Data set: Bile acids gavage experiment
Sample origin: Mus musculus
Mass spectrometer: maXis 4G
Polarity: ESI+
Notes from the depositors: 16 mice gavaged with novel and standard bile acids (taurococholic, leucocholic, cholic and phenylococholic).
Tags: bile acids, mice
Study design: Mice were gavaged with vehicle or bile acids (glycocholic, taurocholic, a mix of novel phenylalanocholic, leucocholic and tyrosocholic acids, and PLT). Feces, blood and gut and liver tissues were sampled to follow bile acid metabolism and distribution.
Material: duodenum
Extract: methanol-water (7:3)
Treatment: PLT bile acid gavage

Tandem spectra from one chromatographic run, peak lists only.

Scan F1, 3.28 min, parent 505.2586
86.1032=12; 110.0758=8; 120.0839=8; 129.1062=37; 132.0833=8
132.1042=12; 133.0629=12; 136.0793=10; 159.0939=8; 173.1313=8
187.0717=8; 197.1302=11; 199.1824=10; 201.1250=17; 213.0875=9
215.1389=35; 216.1131=8; 227.1733=9; 229.1188=8; 229.1547=23
241.0800=9; 243.1338=100; 244.1350=17; 245.1201=9; 259.0878=10
261.1472=16; 279.1382=10; 372.1742=17

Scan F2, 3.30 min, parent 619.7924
129.1047=24; 169.1355=32; 187.1076=29; 201.1246=30; 212.1043=26
215.1405=33; 217.1365=100; 229.1208=21; 231.0994=24; 244.1288=26
245.0772=23; 245.1314=50; 258.1440=23; 260.0885=22; 284.1575=29
299.1358=21; 329.1762=43; 330.1802=20; 344.1767=31; 357.1736=29
358.1645=34; 360.1566=53; 433.1742=32; 440.2150=28; 456.1792=46
555.2493=55; 617.3382=35; 619.7969=23

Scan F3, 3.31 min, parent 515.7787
120.0842=20; 129.1052=37; 136.0777=16; 143.1175=16; 157.1358=19
159.0947=19; 173.1288=23; 183.1509=27; 185.1289=26; 185.1661=16
197.1288=21; 201.1233=54; 211.1444=16; 213.0869=34; 215.1406=47
228.1326=25; 229.1179=48; 229.1548=53; 230.1152=17; 242.1851=17
244.1303=19; 258.1424=30; 272.1610=18; 286.1400=25; 286.1737=27
304.1293=17; 330.1648=100; 331.1640=18

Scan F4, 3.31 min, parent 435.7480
84.0870=28; 86.1028=73; 102.0586=30; 110.0757=50; 120.0858=90
129.1040=100; 143.1204=61; 147.1131=40; 157.0991=50; 157.1347=40
166.0890=40; 173.0924=60; 175.1215=27; 177.1048=28; 183.1474=27
185.1662=29; 187.1100=33; 199.1080=50; 201.0887=62; 204.1354=29
227.1037=76; 233.1614=34; 235.1137=37; 260.1960=28; 261.1642=28
267.1390=25; 272.1248=25; 281.1141=46

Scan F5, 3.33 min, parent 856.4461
86.1026=7; 187.1105=13; 215.1406=9; 228.1344=8; 229.1546=60
236.0874=11; 299.1698=7; 314.1452=9; 330.1337=7; 357.2083=13
397.2112=7; 401.1682=8; 415.2312=25; 425.2153=11; 443.2192=26
444.2235=9; 500.2382=15; 517.2727=25; 518.2643=8; 583.3018=8
600.3072=10; 610.2929=24; 611.2820=22; 612.2840=8; 628.3028=100
629.3004=23; 630.3082=15; 856.4473=99

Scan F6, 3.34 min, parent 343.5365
86.1019=24; 103.0588=18; 110.0765=6; 112.0901=9; 115.0907=11
116.0757=10; 120.0845=100; 121.0864=11; 129.1073=11; 140.0826=8
143.1205=8; 157.0993=14; 172.1084=6; 173.1308=47; 175.1214=14
183.1490=7; 185.0936=13; 187.1459=45; 197.1003=7; 199.1828=6
201.1215=9; 212.1390=10; 229.1548=29; 230.1550=7; 255.1445=28
256.1486=6; 272.1717=20; 313.1968=7

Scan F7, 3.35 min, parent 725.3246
120.0847=13; 174.0610=18; 183.1503=11; 185.1288=12; 201.1256=10
204.1333=19; 213.1244=18; 215.1372=19; 217.0797=9; 227.1064=12
228.1365=9; 229.1164=21; 229.1532=14; 231.1005=12; 234.1219=9
243.1333=10; 288.0999=52; 291.1652=26; 292.1709=13; 300.1591=9
311.1275=10; 314.1321=8; 403.1748=11; 435.1657=13; 438.2335=14
521.2556=14; 552.2788=14; 725.3281=100

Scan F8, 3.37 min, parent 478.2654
86.1013=28; 102.0599=10; 110.0745=13; 120.0847=17; 129.1052=45
136.0801=9; 183.1503=14; 185.1277=14; 185.1662=100; 186.1253=22
186.1684=10; 187.1093=33; 201.1228=14; 211.1451=10; 213.1609=40
214.1614=12; 215.1346=9; 227.1054=12; 228.1361=10; 229.1215=10
231.1032=10; 277.1178=16; 283.1393=18; 283.1765=45; 328.1867=12
330.2000=19; 395.2376=9; 398.2374=20

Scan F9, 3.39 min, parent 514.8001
86.1026=15; 120.0835=23; 129.1052=11; 136.0798=12; 143.0841=29
171.1149=10; 173.1317=13; 183.1499=11; 185.0939=15; 197.1279=12
201.1205=15; 203.1027=20; 215.1385=25; 217.1344=13; 229.1544=16
243.1364=15; 245.1844=24; 272.1234=100; 273.1262=10; 274.1041=21
300.1917=18; 302.1724=24; 330.1657=10; 357.2138=14; 359.1922=14
385.2041=18; 441.2663=12; 514.8020=45

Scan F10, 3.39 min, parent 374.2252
84.0490=35; 86.1014=90; 102.0591=35; 103.0650=11; 110.0748=71
112.0871=13; 120.0846=87; 129.0770=14; 129.1056=30; 130.0873=16
132.1046=31; 136.0753=22; 143.1157=19; 147.1150=13; 157.1374=14
158.0892=13; 159.0925=23; 170.0577=15; 170.1185=10; 175.1219=24
197.1308=100; 199.1137=12; 208.0979=11; 213.0947=12; 215.1371=31
242.1461=19; 243.1327=48; 267.0715=11

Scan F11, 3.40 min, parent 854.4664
187.1091=10; 228.1337=9; 229.1550=9; 341.2143=11; 356.1865=7
425.1802=7; 427.2235=8; 442.2056=11; 445.2247=7; 469.2779=7
510.2618=11; 527.2932=13; 538.2596=36; 539.2623=10; 540.3100=12
555.2865=57; 556.2881=20; 623.3558=10; 624.3610=8; 628.2980=11
640.3754=13; 651.3461=46; 652.3513=15; 668.3714=100; 669.3732=35
670.3422=7; 670.3699=7; 854.4725=28

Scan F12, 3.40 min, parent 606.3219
86.1017=14; 129.1048=10; 171.1157=9; 183.1482=10; 187.1454=100
188.1513=9; 189.0853=11; 201.1266=13; 211.1468=15; 215.1379=41
227.1034=10; 229.1210=13; 229.1551=9; 230.0788=13; 230.1154=11
231.0669=12; 243.1354=12; 247.1345=12; 263.1416=13; 279.1383=16
341.2173=37; 342.2143=9; 344.1809=65; 345.1823=12; 346.1605=10
361.1916=10; 603.3231=9; 606.3245=20

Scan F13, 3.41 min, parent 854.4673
200.1040=10; 201.1265=10; 217.1304=12; 229.1568=15; 314.1393=13
341.2173=14; 356.1917=12; 425.1816=15; 427.2279=11; 442.2005=24
467.2186=10; 509.2689=15; 510.2692=16; 527.2922=16; 538.2654=49
539.2663=13; 540.3101=21; 555.2858=100; 556.2869=16; 623.3498=11
628.3107=14; 640.3740=13; 651.3495=50; 652.3448=13; 668.3748=100
669.3733=41; 851.4561=13; 854.4725=36

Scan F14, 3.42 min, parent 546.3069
84.0876=19; 86.1013=37; 110.0767=41; 116.0732=20; 120.0855=35
129.1054=56; 136.0806=33; 145.0995=59; 159.0950=22; 173.0926=72
183.1516=22; 185.0935=18; 185.1684=23; 197.1285=59; 199.1098=26
199.1790=20; 201.1243=37; 203.1040=23; 203.1412=23; 213.1602=18
215.1401=100; 227.1730=23; 229.1183=25; 229.1542=35; 243.1325=35
244.1350=21; 244.1675=18; 326.1711=21

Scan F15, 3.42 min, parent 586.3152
86.1038=31; 110.0734=28; 116.0778=22; 120.0857=23; 129.1074=44
159.0900=25; 171.1519=94; 185.1623=24; 187.1100=56; 199.1486=55
201.1256=31; 213.1265=25; 213.1578=36; 215.1400=51; 228.1347=22
229.1172=32; 229.1548=100; 230.1571=23; 245.1131=44; 270.1778=32
300.1526=23; 302.1422=25; 314.1690=59; 319.1572=27; 340.1852=23
343.1574=29; 358.1932=55; 385.2044=45

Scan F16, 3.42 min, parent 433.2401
84.0863=16; 86.1011=29; 110.0750=30; 116.0752=13; 120.0850=100
121.0859=11; 129.1059=28; 130.0519=10; 136.0788=27; 156.0790=12
159.0944=28; 167.0818=11; 169.1360=10; 173.0933=10; 173.1318=14
175.0903=19; 175.1184=13; 181.0990=9; 183.1520=11; 185.0942=11
188.0704=20; 191.1204=34; 195.1107=9; 199.1134=10; 201.1237=9
211.1458=11; 215.1436=9; 219.1130=27

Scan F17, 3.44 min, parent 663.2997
86.1019=8; 102.0587=7; 110.0758=8; 120.0860=10; 129.1052=7
136.0804=6; 150.0611=8; 157.1379=8; 165.1111=5; 169.0986=8
185.1313=8; 187.1444=8; 201.1244=46; 203.1030=6; 207.0790=7
213.0874=7; 215.1399=8; 229.1194=100; 229.1577=8; 230.1207=13
243.1319=7; 276.1355=6; 286.1364=7; 304.0917=6; 322.1049=8
332.1597=6; 342.2018=9; 435.1910=6

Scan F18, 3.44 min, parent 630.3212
86.1001=15; 116.0774=13; 130.0672=13; 159.0934=41; 185.0931=16
185.1658=16; 187.1125=19; 188.1028=26; 200.1441=14; 201.1226=23
203.1030=15; 213.0872=13; 215.1384=26; 216.0980=53; 217.0818=18
217.1158=13; 227.1053=13; 228.1331=14; 229.1193=19; 229.1556=48
245.1113=15; 255.1462=22; 272.1763=100; 300.1698=37; 313.1514=25
391.1926=20; 414.2120=16; 515.2545=12

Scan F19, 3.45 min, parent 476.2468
84.0503=23; 84.0842=23; 86.1011=58; 110.0755=77; 120.0850=98
129.1051=100; 130.0689=23; 136.0777=33; 141.1030=36; 143.1228=22
155.0831=30; 159.0930=66; 169.0976=21; 173.1312=25; 175.0885=20
183.1160=21; 183.1509=20; 185.1635=31; 186.1262=41; 197.0934=26
197.1288=22; 199.1095=23; 201.1248=42; 211.1476=25; 213.1259=27
215.1405=20; 217.0973=25; 235.1062=23

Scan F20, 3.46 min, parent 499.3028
84.0852=8; 86.1007=26; 116.0744=12; 120.0827=8; 129.1054=33
136.0773=12; 155.0829=8; 159.0900=8; 169.1357=45; 171.1144=8
175.1082=8; 185.0965=7; 185.1272=11; 185.1701=10; 187.1074=8
197.1297=50; 199.1832=8; 201.1238=28; 215.1370=10; 217.1171=17
229.1192=15; 229.1546=9; 272.1295=13; 272.1606=100; 273.1595=10
284.1989=8; 300.1573=11; 467.2536=9

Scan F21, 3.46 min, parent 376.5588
86.1009=18; 110.0750=13; 116.0732=11; 120.0844=100; 121.0864=9
129.1057=30; 132.1062=19; 157.0993=23; 157.1362=13; 159.0923=12
167.0802=10; 173.1304=29; 175.1223=19; 185.0928=35; 187.1430=8
197.1054=13; 197.1319=25; 198.1318=10; 201.1238=24; 212.1389=10
215.1398=33; 219.1486=26; 235.1192=19; 243.1347=32; 244.1348=15
255.1465=26; 272.1712=22; 296.1707=12

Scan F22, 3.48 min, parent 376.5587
86.1018=34; 102.0587=14; 110.0731=9; 116.0745=10; 120.0849=100
121.0872=9; 129.1063=25; 130.0670=7; 132.1032=11; 136.0775=10
157.0986=15; 173.1303=31; 175.1212=10; 185.0935=29; 187.1453=10
197.1300=22; 201.1245=15; 212.1398=11; 213.1241=9; 215.1393=41
216.1423=9; 219.1495=23; 228.1343=8; 235.1201=8; 243.1334=28
244.1356=10; 255.1457=25; 272.1703=16

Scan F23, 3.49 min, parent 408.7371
84.0868=19; 86.1001=51; 102.0604=33; 104.0563=24; 110.0753=45
120.0855=91; 129.0693=19; 129.1057=41; 131.1210=38; 147.1143=27
156.0798=37; 157.1314=24; 158.0940=33; 159.0943=32; 166.0883=31
169.1347=46; 173.1312=21; 175.1203=25; 197.1287=100; 199.1798=25
201.1268=34; 208.1016=36; 215.1107=24; 215.1385=79; 216.1437=22
217.1327=27; 225.1215=30; 242.1504=40

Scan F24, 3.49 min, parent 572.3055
86.1021=14; 129.1057=17; 141.0693=14; 147.1159=13; 158.1020=13
183.1521=18; 185.0921=14; 185.1665=15; 199.1835=14; 201.1264=19
203.1223=100; 211.1462=14; 213.1608=29; 215.1388=26; 227.1016=22
229.1208=16; 229.1555=82; 230.1541=13; 231.1144=49; 242.1495=28
244.1275=15; 245.1130=33; 260.1998=15; 343.1947=32; 358.1955=69
359.2031=19; 457.2538=19; 470.3336=19

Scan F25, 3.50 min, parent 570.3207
86.1007=15; 129.1043=18; 147.1144=17; 158.1005=25; 171.1499=27
185.1665=21; 187.1097=17; 199.1448=17; 201.1251=20; 203.1208=100
211.1426=22; 213.1269=14; 213.1602=27; 215.1374=37; 226.1221=13
227.0993=13; 229.1193=13; 229.1546=88; 230.1586=20; 231.1161=35
242.1494=19; 245.1109=42; 286.1790=13; 314.1714=14; 340.1831=15
343.1947=33; 358.1953=81; 470.3319=26

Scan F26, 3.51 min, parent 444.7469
86.1020=76; 110.0744=40; 115.0900=32; 116.0753=31; 120.0850=63
129.1069=100; 130.0548=32; 143.0811=40; 143.1224=36; 147.1146=42
156.0815=29; 157.1365=60; 159.0946=73; 185.1318=54; 187.1095=42
187.1443=53; 197.1282=66; 199.1823=32; 201.1272=35; 204.1355=35
213.0924=37; 215.1381=48; 229.1520=48; 242.1507=33; 243.1340=92
244.1658=38; 328.1150=40; 390.2124=51

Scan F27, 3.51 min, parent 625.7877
86.1020=30; 101.0759=10; 116.0755=9; 120.0850=9; 143.1234=8
147.0776=10; 147.1153=10; 159.0945=10; 185.0927=9; 185.1659=100
186.1691=14; 199.1851=12; 201.1254=17; 213.1604=61; 214.1611=13
215.1402=11; 216.1011=10; 227.1794=9; 229.1166=12; 229.1543=35
244.1319=8; 245.1099=18; 314.2039=10; 328.1494=26; 622.0256=49
623.0326=69; 623.2982=12; 624.0329=17

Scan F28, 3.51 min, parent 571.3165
86.1015=12; 120.0835=13; 129.1052=24; 147.1156=11; 171.1503=100
183.1494=13; 187.0741=15; 199.1452=41; 200.1436=17; 201.1219=12
203.1208=54; 211.1443=17; 213.1603=18; 215.1407=22; 227.1000=13
228.1349=37; 229.1543=53; 231.1180=17; 242.1546=14; 243.1129=13
243.1264=13; 245.1131=16; 291.1644=13; 310.2103=12; 314.1693=14
343.1953=40; 358.1947=29; 558.3206=13

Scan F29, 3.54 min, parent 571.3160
129.1056=26; 136.0801=21; 159.0938=33; 171.1509=93; 183.1491=22
185.1667=20; 187.0733=23; 199.1456=49; 200.1410=21; 201.1244=24
203.1217=39; 213.1571=18; 215.1401=60; 217.1164=21; 228.1352=22
229.1173=28; 229.1552=100; 231.1180=23; 243.1299=28; 286.1419=30
291.1671=25; 314.1694=25; 343.1935=27; 356.1919=18; 357.1784=20
358.1985=18; 399.2184=20; 558.3269=28

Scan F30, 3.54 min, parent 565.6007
102.0599=23; 104.0560=34; 120.0831=48; 129.1054=98; 136.0773=21
143.1196=26; 147.0780=21; 147.1138=17; 185.0952=17; 201.1232=61
202.1281=17; 203.1011=16; 213.0859=20; 215.1380=40; 217.0855=18
226.1174=27; 226.1549=17; 229.1188=100; 229.1544=25; 240.1328=28
242.1850=27; 244.1304=39; 245.0786=22; 258.1478=37; 262.1406=25
403.1991=40; 409.2075=22; 520.2792=24

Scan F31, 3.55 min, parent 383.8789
86.1019=50; 110.0769=23; 116.0755=19; 120.0844=41; 129.1045=40
130.0673=18; 136.0781=17; 143.1202=17; 147.1146=17; 156.0802=19
156.1065=12; 157.1344=25; 159.0964=16; 173.1290=17; 175.1224=16
183.1097=14; 183.1503=14; 185.1605=15; 187.1094=14; 187.1460=11
197.1038=13; 197.1289=12; 201.1242=100; 229.1216=13; 235.1071=28
255.1464=15; 263.1007=14; 272.1691=11

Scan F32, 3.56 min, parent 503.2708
86.1012=35; 102.0578=14; 110.0760=17; 120.0836=21; 129.1054=32
136.0786=24; 156.0792=10; 159.0932=26; 183.1511=23; 185.1660=14
187.1097=12; 197.1286=44; 201.1236=16; 215.1393=57; 217.1366=17
225.1239=26; 229.1191=18; 229.1550=14; 242.1543=14; 243.1346=100
244.1327=12; 245.1329=16; 259.1083=19; 261.1494=19; 263.1382=28
276.1376=13; 279.1319=17; 359.1768=18

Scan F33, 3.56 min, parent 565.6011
86.1020=21; 120.0834=25; 129.1071=25; 136.0781=14; 171.1130=16
183.1511=14; 185.1673=18; 187.1089=12; 199.1081=14; 201.1259=37
211.1488=15; 213.1579=19; 215.1375=15; 216.0942=11; 226.1201=13
226.1489=14; 229.1179=32; 229.1555=24; 249.1224=22; 258.1468=15
277.1163=100; 278.1209=19; 288.1892=22; 300.1606=11; 348.1895=21
376.1879=50; 377.1902=12; 520.2764=16

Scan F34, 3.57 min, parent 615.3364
86.1011=20; 120.0836=13; 129.1065=14; 173.1263=13; 187.1057=14
187.1462=13; 189.1263=12; 201.1227=18; 213.0894=15; 215.1395=30
227.1783=27; 229.1198=17; 229.1538=19; 233.1510=16; 242.1532=13
243.1337=15; 245.1116=14; 260.1576=13; 312.1537=22; 356.2175=17
371.1903=13; 387.2206=14; 389.2032=11; 399.2205=15; 402.1761=12
429.2333=100; 430.2397=20; 613.3542=16

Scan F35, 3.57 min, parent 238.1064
84.0884=4; 91.0611=9; 92.0636=5; 102.0518=3; 103.0592=64
104.0637=7; 113.0660=3; 115.0558=4; 118.0598=3; 120.0853=100
121.0897=9; 130.0669=11; 132.0857=6; 137.0010=3; 158.9857=3
193.0136=3

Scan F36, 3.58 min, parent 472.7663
86.1011=19; 101.0767=10; 120.0842=10; 129.1045=10; 143.1186=13
169.1342=9; 171.1149=12; 175.1197=13; 183.1516=17; 197.1292=11
199.1838=11; 201.1236=10; 214.1574=11; 215.1372=21; 225.1229=9
227.1748=8; 229.1191=15; 229.1548=21; 231.1121=9; 232.1432=10
242.1492=59; 243.1317=18; 259.1747=14; 331.2084=11; 358.1968=10
370.2064=14; 428.2600=100; 429.2636=17

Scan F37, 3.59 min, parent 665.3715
120.0697=11; 129.1048=7; 199.1440=9; 201.1229=52; 215.1397=12
219.1329=50; 220.1381=6; 229.1174=100; 229.1528=7; 230.1207=10
247.1113=12; 330.1654=23; 331.1615=7; 385.1839=8; 387.1852=19
458.2612=8; 484.2548=7; 486.2524=20; 487.2539=9; 513.2900=7
556.3114=9; 571.3367=7; 599.3381=10; 603.3126=24; 604.3195=8
656.3616=7; 663.3157=8; 665.3695=18

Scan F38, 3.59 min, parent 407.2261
84.0507=11; 84.0857=8; 86.1025=29; 101.0751=12; 110.0758=34
115.0889=10; 120.0841=100; 129.0714=12; 129.1038=19; 130.0683=18
132.0836=11; 136.0788=9; 147.1156=9; 158.0936=13; 159.0936=23
166.0858=14; 173.1310=8; 175.1207=16; 186.0898=14; 186.1246=9
196.1456=22; 197.1281=17; 199.1089=9; 201.1260=13; 212.0988=8
231.1134=20; 235.1187=10; 249.1256=9

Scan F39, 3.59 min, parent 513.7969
86.1014=29; 104.0581=26; 120.0832=45; 129.1042=31; 136.0773=34
143.1207=94; 159.0965=24; 171.1136=49; 173.0917=31; 201.1215=38
214.1143=23; 215.1393=48; 223.1038=25; 227.1743=25; 228.1351=87
229.1551=41; 245.1094=35; 251.1213=81; 263.1371=100; 270.1428=25
286.1356=29; 286.1786=25; 288.1928=28; 298.1385=25; 316.1505=31
327.1991=27; 442.2766=66; 446.2547=25

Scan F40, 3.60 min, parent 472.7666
86.1011=18; 101.0755=9; 120.0837=8; 131.1209=7; 143.1194=12
169.1343=13; 171.1152=9; 175.1207=15; 183.1500=18; 185.1665=10
197.1301=22; 211.1450=10; 215.1405=19; 225.1242=7; 229.1186=10
229.1554=34; 230.1597=7; 231.1141=9; 232.1402=15; 242.1502=60
243.1357=30; 248.1403=11; 259.1763=11; 299.1706=9; 370.2071=10
411.2342=11; 428.2596=100; 429.2617=25

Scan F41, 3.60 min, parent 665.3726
120.0686=10; 129.1025=9; 173.1304=17; 187.1452=25; 201.1250=69
215.1389=16; 219.1346=54; 229.1184=100; 229.1561=22; 230.1205=16
244.1320=10; 247.1111=9; 258.1429=15; 263.1374=17; 330.1667=29
385.1966=10; 387.1852=21; 458.2569=8; 486.2571=29; 513.2889=11
520.2742=8; 599.3398=12; 603.3140=24; 604.3131=9; 612.3548=10
663.3334=11; 663.3629=11; 665.3822=20

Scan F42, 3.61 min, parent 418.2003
84.0862=30; 86.1014=33; 110.0734=43; 120.0845=54; 129.1058=45
130.0634=30; 136.0754=34; 173.1257=27; 175.1232=34; 183.1483=49
187.1084=53; 187.1447=66; 201.1245=36; 211.1446=34; 215.1350=26
225.1695=32; 227.1012=33; 229.1524=25; 231.1109=27; 233.1121=43
240.1215=28; 242.1944=38; 270.1904=100; 289.1238=29; 331.1720=84
331.6700=56; 410.1902=25; 418.2047=50

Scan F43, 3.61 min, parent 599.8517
86.1004=11; 102.0583=10; 120.0839=29; 129.1038=11; 143.1185=16
171.1149=36; 183.1511=14; 185.1676=20; 187.1095=17; 199.1769=10
201.1235=11; 213.1591=11; 215.1391=13; 217.1307=10; 227.1734=11
228.1339=18; 229.1210=16; 229.1545=89; 242.1505=12; 244.1230=10
263.1416=11; 272.1691=13; 367.2338=11; 371.2281=15; 376.1839=11
441.2678=18; 598.3005=11; 599.8568=100

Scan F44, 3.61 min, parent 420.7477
84.0489=22; 86.1023=34; 101.0759=19; 110.0761=33; 118.0900=27
120.0834=37; 129.1045=41; 136.0799=27; 143.1233=15; 159.0939=18
173.1315=19; 183.1509=25; 187.1096=44; 187.1442=32; 215.1046=22
225.1722=24; 233.1124=53; 240.1210=26; 242.1982=28; 244.0935=16
245.1236=22; 255.1107=17; 270.1909=100; 271.1942=27; 289.1313=19
308.1603=18; 331.1714=49; 331.6649=25

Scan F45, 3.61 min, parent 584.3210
120.0835=6; 129.1041=8; 136.0788=5; 147.1148=5; 183.1504=68
184.1540=13; 201.1249=4; 204.1323=5; 211.1447=55; 212.1495=7
213.1579=4; 228.1374=4; 229.1546=17; 244.1268=8; 254.1517=4
260.1627=4; 261.1575=6; 263.1394=4; 284.1963=5; 308.1942=10
424.2176=7; 430.7271=9; 479.2552=100; 479.7554=50; 480.2541=17
481.2521=5; 582.2739=6; 584.3257=10

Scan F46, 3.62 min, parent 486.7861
86.1017=37; 120.0850=22; 129.1066=48; 136.0776=36; 140.0715=23
143.1178=22; 147.1146=28; 155.0838=20; 157.0997=24; 157.1369=23
171.1153=25; 185.0948=25; 185.1261=24; 185.1639=19; 187.1080=26
187.1447=27; 197.1288=28; 200.1418=20; 201.1251=33; 211.1440=19
212.1006=25; 215.1397=100; 227.1757=23; 229.1539=46; 235.1193=27
243.1306=24; 258.1438=20; 261.1437=23

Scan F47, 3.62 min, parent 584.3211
86.1019=9; 120.0854=8; 129.1053=7; 136.0769=6; 171.1145=4
183.1505=64; 184.1540=7; 187.1082=5; 195.1144=5; 211.1444=44
212.1461=5; 215.1391=6; 229.1555=18; 244.1294=10; 245.1174=4
261.1582=6; 263.1377=4; 284.1978=4; 308.1963=9; 357.2090=4
424.2207=9; 430.7321=6; 479.2550=100; 479.7551=52; 480.2585=16
481.2526=5; 582.2918=4; 584.3269=9

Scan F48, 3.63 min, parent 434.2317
86.1019=52; 102.0590=25; 110.0743=24; 116.0764=23; 120.0849=97
129.1061=32; 136.0780=29; 143.1185=41; 156.0785=30; 159.0931=47
175.1204=28; 187.1118=37; 188.0711=40; 197.1315=34; 201.1253=26
202.0871=24; 205.1012=24; 209.0973=23; 213.0977=24; 215.1372=43
217.0840=29; 226.1187=25; 232.1409=65; 245.0911=32; 263.1362=53
272.1575=21; 320.1234=26; 345.2231=100

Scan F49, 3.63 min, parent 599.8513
86.1011=24; 120.0840=26; 136.0785=15; 143.1197=21; 171.1151=22
187.0735=18; 187.1076=14; 199.1817=19; 201.1231=18; 211.1440=17
215.1367=16; 227.1775=15; 229.1166=16; 229.1542=100; 230.1584=15
245.1175=34; 260.1599=14; 263.1378=16; 300.1510=20; 371.1901=16
371.2261=21; 376.1806=31; 441.7668=16; 471.2520=14; 486.2720=12
597.2949=18; 598.2730=15; 599.8545=93

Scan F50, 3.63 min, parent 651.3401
86.1009=19; 120.0842=19; 189.1240=20; 201.1258=22; 229.1183=33
229.1500=24; 230.0740=26; 235.1086=51; 245.1156=23; 258.1436=19
261.1594=20; 263.1401=27; 279.1340=58; 314.1730=29; 316.1497=20
364.1482=100; 427.2543=20; 428.2605=22; 431.2170=35; 435.2173=20
458.3099=18; 463.2197=99; 464.2259=21; 576.2953=43; 648.3585=38
649.3113=19; 649.3619=49; 651.3436=100

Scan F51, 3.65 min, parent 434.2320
84.0509=30; 86.1035=43; 110.0767=31; 116.0767=55; 120.0847=75
129.1065=100; 136.0795=54; 143.1200=48; 159.0953=35; 171.1161=46
175.1205=41; 183.1151=22; 185.0534=23; 187.1097=21; 188.0725=30
199.1816=24; 201.1226=85; 204.1033=29; 209.0946=32; 215.1190=38
215.1375=39; 226.1182=34; 232.1418=72; 245.0878=42; 263.1340=46
286.1379=24; 324.1882=46; 345.2215=75
